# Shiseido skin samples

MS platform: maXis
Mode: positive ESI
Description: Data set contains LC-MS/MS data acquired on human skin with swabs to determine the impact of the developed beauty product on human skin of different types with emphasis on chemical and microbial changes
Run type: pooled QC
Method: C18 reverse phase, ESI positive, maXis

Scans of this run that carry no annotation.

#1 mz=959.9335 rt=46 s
217.1031|16.5 344.1166|80.0 619.0381|15.7 658.7653|11.3 662.4485|16.5 734.8757|100.0 789.9816|29.5 793.0084|53.0 846.6661|67.8 855.7370|29.5 958.0686|39.1

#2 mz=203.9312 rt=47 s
124.9046|5.4 146.9605|21.2 150.9428|5.4 166.9521|29.2 179.9805|25.1 182.9841|29.9 184.9678|100.0 185.0182|18.8 185.9300|26.3

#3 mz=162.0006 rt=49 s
84.9557|30.7 102.9679|59.7 125.9859|100.0 126.9907|42.0 143.1032|24.2

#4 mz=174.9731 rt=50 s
130.0209|36.6 156.9687|100.0

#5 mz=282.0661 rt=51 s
182.0541|7.2 210.0583|6.4 210.0904|18.9 212.0945|5.8 238.0859|100.0 239.0874|10.9 247.9160|8.7 263.9056|7.3

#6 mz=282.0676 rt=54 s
95.0531|62.9 182.0617|100.0 210.0990|54.7 238.0706|36.5 238.9136|46.6 239.0797|20.8 259.1119|42.1 263.0416|47.2 263.9104|30.8 264.0609|16.4 269.9254|53.5

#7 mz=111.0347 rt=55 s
79.0156|69.3 88.0205|36.2 97.0272|100.0 99.0097|35.2

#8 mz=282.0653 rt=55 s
182.0594|63.9 210.0514|29.4 220.9341|18.9 238.0854|100.0 245.9043|14.4 251.0787|12.2 259.7257|4.5 262.9413|7.2 263.9076|30.4

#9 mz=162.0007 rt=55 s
84.9577|45.9 84.9931|7.1 102.9666|21.4 114.0655|34.4 125.9842|100.0 132.9633|15.8 144.0060|70.4

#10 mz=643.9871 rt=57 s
389.7924|15.6 490.1511|92.2 520.8181|53.9 541.8191|100.0 553.5098|84.4 554.9518|63.5 595.1722|15.6

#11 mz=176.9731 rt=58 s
84.9623|98.8 85.0682|62.4 134.0585|90.6 158.9712|100.0 159.9690|90.6 159.9823|100.0

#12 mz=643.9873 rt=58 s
386.3025|10.4 450.8341|77.6 496.7795|86.3 510.2702|59.5 516.8427|100.0 518.0118|35.4 530.4528|59.5 532.9948|56.0 562.7702|63.8 576.2844|46.6 607.2012|44.0 611.8450|15.5 635.7874|41.4 642.2603|56.0

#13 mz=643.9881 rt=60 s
176.0689|57.7 191.1802|14.6 348.2989|15.4 362.8731|14.6 382.8040|82.9 459.8157|43.1 491.2274|100.0 510.7825|30.1 533.2441|12.2 544.8267|74.8 548.8630|65.0 609.0886|45.5 627.7490|26.8

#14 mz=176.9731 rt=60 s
102.9576|7.0 107.9720|7.0 132.0305|27.1 140.9578|53.5 157.9533|22.7 157.9814|20.5 158.0020|28.9 158.0929|19.1 158.9709|30.4 159.9712|49.1 176.9758|100.0

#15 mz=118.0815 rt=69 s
93.0819|28.1 100.1208|100.0

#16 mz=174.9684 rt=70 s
115.0391|75.8 130.0601|76.9 140.9620|82.4 156.9776|37.4 158.0785|100.0

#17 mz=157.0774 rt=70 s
120.9775|25.9 125.0087|31.1 125.9684|19.1 133.9793|100.0 138.9942|22.3 139.0351|4.4 142.9825|19.5 149.0461|7.2

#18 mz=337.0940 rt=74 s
101.1245|14.0 214.9078|45.0 222.0937|14.7 249.0953|14.7 284.8686|17.8 297.9259|100.0 310.0053|14.0 310.9226|48.1 318.9596|43.4 328.9263|55.8

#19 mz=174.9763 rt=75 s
146.0297|36.6 156.0145|39.8 156.9695|100.0 158.0031|24.0

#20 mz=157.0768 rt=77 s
111.0451|100.0 133.9743|91.2

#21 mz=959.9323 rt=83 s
567.7605|83.3 614.2917|100.0 681.7858|42.7 696.5752|18.8 716.8763|96.9 718.6697|39.6 728.1241|19.8 797.6958|52.1 904.8402|18.8 923.0051|50.0 957.9885|57.3 958.0334|39.6

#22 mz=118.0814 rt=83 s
99.9467|7.2 118.0844|100.0

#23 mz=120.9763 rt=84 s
84.9584|81.8 84.9909|15.4 100.0310|23.5 102.0109|41.5 102.9690|100.0

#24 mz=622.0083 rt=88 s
229.9145|21.2 287.9488|30.7 288.9303|34.2 290.0106|27.4 290.9370|28.6 310.9265|22.4 311.9446|21.8 327.9554|33.9 333.9509|21.5 349.9644|42.8 371.9665|31.3 373.9611|25.4 393.9618|31.3 413.9838|26.5 455.9966|32.7 475.9881|22.1 540.0054|100.0 542.8311|27.1

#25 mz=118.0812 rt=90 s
118.0831|100.0

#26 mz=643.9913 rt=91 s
226.7908|20.0 312.8844|57.8 316.3431|20.0 320.8389|20.0 439.2588|75.6 470.9243|91.1 516.8070|100.0 517.8422|20.0 567.9387|62.2 581.7675|63.3

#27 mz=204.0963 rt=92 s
174.9957|12.0 176.1096|36.5 184.9671|59.2 185.9693|12.3 194.0702|10.0 204.0988|100.0

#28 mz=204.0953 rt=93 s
155.1042|7.7 166.9649|16.9 176.1069|8.7 177.1115|9.7 184.9648|15.7 185.9676|12.0 186.9609|9.2 204.0991|100.0

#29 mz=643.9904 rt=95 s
110.1012|20.0 162.9151|21.1 216.9995|22.2 248.9321|98.8 278.8830|78.9 303.8401|94.4 331.2107|71.1 337.0300|20.0 346.7049|20.0 363.8914|20.0 397.2379|21.1 433.7913|76.6 457.9618|20.0 491.2530|72.2 497.8050|66.7 514.9244|95.5 567.7971|100.0 568.6315|34.4

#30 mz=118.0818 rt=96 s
87.5227|8.3 100.9937|32.7 118.0858|100.0

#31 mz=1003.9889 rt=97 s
157.0828|10.2 403.1841|4.9 491.9230|7.5 683.9233|9.8 717.9418|5.2 756.7072|8.9 790.1595|8.9 847.4990|7.4 863.6780|12.1 921.9915|10.7 943.9169|9.0 943.9899|100.0 944.9813|40.1 945.9769|6.5 948.7327|3.6

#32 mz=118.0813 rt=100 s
106.4945|100.0

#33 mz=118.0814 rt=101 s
118.0861|100.0 118.1183|11.5

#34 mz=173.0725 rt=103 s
124.9701|40.5 130.0345|8.0 133.9779|100.0 134.9776|21.7 142.9834|11.1 152.9513|26.4

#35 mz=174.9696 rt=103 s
75.9515|16.0 125.0015|15.6 130.0432|19.3 138.9623|27.4 148.0495|20.9 154.0933|16.8 156.9729|15.4 157.0398|24.9 174.9736|100.0

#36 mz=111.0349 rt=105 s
74.9752|30.6 79.0150|77.8 87.0003|59.7 99.0125|100.0 100.0312|69.4

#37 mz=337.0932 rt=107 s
101.0568|63.5 219.8747|17.7 234.8582|44.8 250.8926|100.0 250.9371|56.1 263.1415|73.8 277.2137|49.5 301.8161|16.8 303.9572|97.2 311.1960|76.6 317.9182|49.5 320.9622|58.9 335.0763|52.3

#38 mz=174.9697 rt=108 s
118.9422|72.9 126.0401|17.3 140.9570|57.1 146.0377|51.1 156.1218|58.6 156.9723|100.0 157.9740|42.1

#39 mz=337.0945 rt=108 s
140.0775|61.8 224.8850|30.4 272.8873|85.3 289.9755|69.6 290.8895|38.2 297.1956|48.0 309.9214|35.3 317.9399|100.0 334.2660|18.6

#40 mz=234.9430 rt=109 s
193.9430|96.1 195.0183|100.0 216.9393|25.0 217.0153|34.2

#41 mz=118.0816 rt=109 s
80.9915|10.2 99.0033|14.8 101.0239|11.7 118.0853|100.0

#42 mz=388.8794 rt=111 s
149.0102|84.9 167.0333|75.5 274.8899|100.0 302.7633|17.9 332.8626|37.7 334.8691|76.4 337.2373|41.5 347.1301|45.3 349.4011|10.4 352.8748|50.9 359.2412|88.7 362.4103|50.9

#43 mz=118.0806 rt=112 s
115.5049|31.1 118.0839|100.0

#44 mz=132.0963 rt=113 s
86.0968|100.0

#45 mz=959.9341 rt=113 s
227.9242|89.5 247.2218|19.0 434.9360|11.6 482.8517|21.1 604.6874|40.0 663.6705|19.0 699.2658|55.8 740.1857|76.9 742.1424|100.0 757.7143|50.5 795.5307|90.5 795.5624|67.4 822.7088|83.2 828.9893|61.1 849.6495|76.9 878.1600|72.6 946.2279|64.2 958.0064|28.4

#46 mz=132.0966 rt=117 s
86.0955|81.3 90.5238|100.0

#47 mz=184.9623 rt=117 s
84.9671|17.0 142.9674|68.9 143.0014|14.1 143.9965|20.7 148.9610|55.6 160.9699|63.2 162.0122|63.2 164.9606|100.0 166.9839|80.2 174.9823|73.5 181.0134|62.2

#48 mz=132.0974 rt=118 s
109.0273|23.4 111.6222|4.3 132.1005|100.0

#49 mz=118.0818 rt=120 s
95.7943|3.9 118.0842|100.0

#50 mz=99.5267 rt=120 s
88.5249|41.5 90.5234|100.0

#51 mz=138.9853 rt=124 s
84.9588|69.2 102.9691|100.0 120.9759|45.9 121.0738|12.1 125.9026|4.0

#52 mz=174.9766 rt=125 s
139.9603|32.8 147.0261|28.3 156.9582|100.0 157.9588|27.9 158.0054|33.2 161.9561|39.3 165.0791|11.5

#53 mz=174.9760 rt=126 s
139.9622|37.8 148.0537|41.0 151.0175|39.8 156.9599|100.0 172.9950|6.0

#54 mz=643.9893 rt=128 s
302.9019|21.2 369.0316|70.6 412.8039|83.6 450.8134|73.0 490.3684|90.6 494.7732|100.0 540.4865|94.2 548.7858|43.5 552.8157|49.4 561.7599|84.7 579.1237|85.9 610.7283|45.9 610.7778|67.1 617.8265|22.4 633.5564|12.9

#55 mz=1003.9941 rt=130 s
132.0630|6.4 502.3603|9.5 519.5221|11.7 622.7260|7.0 677.9708|4.8 678.9276|8.0 738.6583|10.4 775.1437|11.4 786.6755|5.0 907.7628|9.9 910.1680|5.8 943.9929|100.0 945.0086|16.6 946.0204|5.8

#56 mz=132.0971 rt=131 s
86.0962|93.8 100.0344|100.0 113.9632|87.6

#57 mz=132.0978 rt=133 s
86.0976|100.0

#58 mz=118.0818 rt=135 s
108.5157|100.0

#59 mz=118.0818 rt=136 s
92.8731|23.4 97.9888|100.0 100.1079|63.6

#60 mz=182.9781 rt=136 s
97.9670|24.3 128.9824|28.2 133.9795|24.3 135.8452|5.9 159.9691|100.0 167.8075|5.9 172.9656|43.3 177.9783|44.3 182.9745|21.3

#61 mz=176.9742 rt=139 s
106.9881|21.7 157.9779|19.7 158.9658|32.1 159.9691|22.0 176.9772|100.0

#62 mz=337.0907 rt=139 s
137.0892|12.5 197.1634|53.5 226.9388|27.8 234.1005|43.8 256.9139|37.5 260.8619|100.0 274.9450|43.0 280.9244|36.1 288.9295|72.2 298.9740|38.2 299.2777|54.1 312.9333|44.4 317.9995|63.9 326.9187|38.9 335.1043|79.2

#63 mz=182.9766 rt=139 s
106.9408|7.2 113.9629|15.3 141.9574|26.1 142.9822|35.6 149.9942|4.9 159.9688|100.0 160.1409|4.3 160.9661|11.5 161.0413|3.6 161.1918|4.7 168.9817|3.2 177.9811|24.8

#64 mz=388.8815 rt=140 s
136.9259|7.9 212.9312|32.9 223.1889|65.0 292.9064|33.6 304.1802|27.9 314.8497|77.8 316.8511|45.7 323.1359|7.9 332.8694|65.7 334.8676|42.1 356.0681|45.0 357.3405|57.1 359.3055|51.4 361.2273|56.4 370.8492|19.3 370.8864|100.0 371.3833|79.3 387.2450|34.3

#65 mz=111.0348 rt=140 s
79.0173|48.5 88.0227|100.0 97.0258|29.7 99.0153|59.7

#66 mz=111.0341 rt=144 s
79.0149|54.2 88.0199|60.1 97.0275|100.0 99.0112|49.5 108.0208|46.8 111.0374|45.4

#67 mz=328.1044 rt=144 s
182.0639|17.9 183.0635|15.0 210.0899|27.8 211.0621|15.2 233.7754|4.3 238.0837|98.4 256.1028|15.5 282.0745|22.4 284.1274|60.7 284.7884|4.9 286.2583|18.8 294.9174|19.1 309.0494|5.4 309.6888|17.0 310.1092|100.0 310.1542|4.0 311.1123|59.6 326.1774|11.9

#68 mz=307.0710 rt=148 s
93.0552|55.6 140.8519|11.8 184.0036|40.5 206.0857|44.5 207.0729|66.7 209.2232|14.4 213.1161|54.9 241.1035|33.4 248.0639|42.5 253.1080|11.8 285.0581|51.6 291.0162|33.4 298.0584|100.0 305.1450|54.9

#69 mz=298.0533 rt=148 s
110.0580|91.3 156.0106|42.9 182.9795|42.9 204.0410|56.3 211.0501|66.7 214.1261|51.6 216.1290|69.8 230.0587|61.9 239.1437|44.4 253.9858|49.2 280.0964|38.1 285.0661|100.0

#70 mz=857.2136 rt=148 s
279.1013|3.3 293.0110|3.9 301.0726|100.0 302.0706|18.4 303.0696|9.5 304.0679|3.4 314.9934|9.9 323.0531|8.1 326.9875|7.1 572.9703|3.4 579.1582|11.7 585.0125|3.9 598.9895|5.1 605.0662|10.6 606.0529|3.5 780.6854|3.3

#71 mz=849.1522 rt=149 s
293.0150|17.0 293.3128|5.4 301.0736|100.0 302.0754|18.5 303.0718|11.5 304.0896|4.9 308.9801|16.7 309.9817|4.7 345.0006|8.5 363.0190|4.5 529.7187|7.8 571.1099|6.8 579.1578|12.8 580.1562|4.6 597.0106|12.9 618.8668|5.0 808.0023|14.2 809.0017|5.6

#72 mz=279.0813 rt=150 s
93.0577|31.2 124.0863|31.8 125.0883|19.2 156.0067|31.0 187.0417|34.5 204.0436|100.0 204.0793|13.1 205.0511|19.2 213.1149|24.7 221.9250|6.5 252.9458|7.3 269.9239|22.9

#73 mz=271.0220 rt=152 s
108.0420|15.4 156.0106|100.0 158.0024|9.2 198.9231|6.8 201.9840|6.2 205.0480|7.0 216.9406|9.3 217.9438|7.5 226.9740|8.6 234.9547|34.3 236.9512|5.3 252.9647|9.3 254.9088|8.3

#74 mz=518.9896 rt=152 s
231.8617|30.7 240.0902|32.2 245.9054|33.2 292.8986|15.1 351.3178|29.8 368.8421|50.2 453.3059|25.9 467.8618|14.6 468.8913|21.0 474.9539|18.1 498.4891|100.0 500.0070|38.5 500.5008|45.8 500.8020|30.7 503.8991|35.6 507.5063|65.9 507.9730|30.2 508.0173|86.3
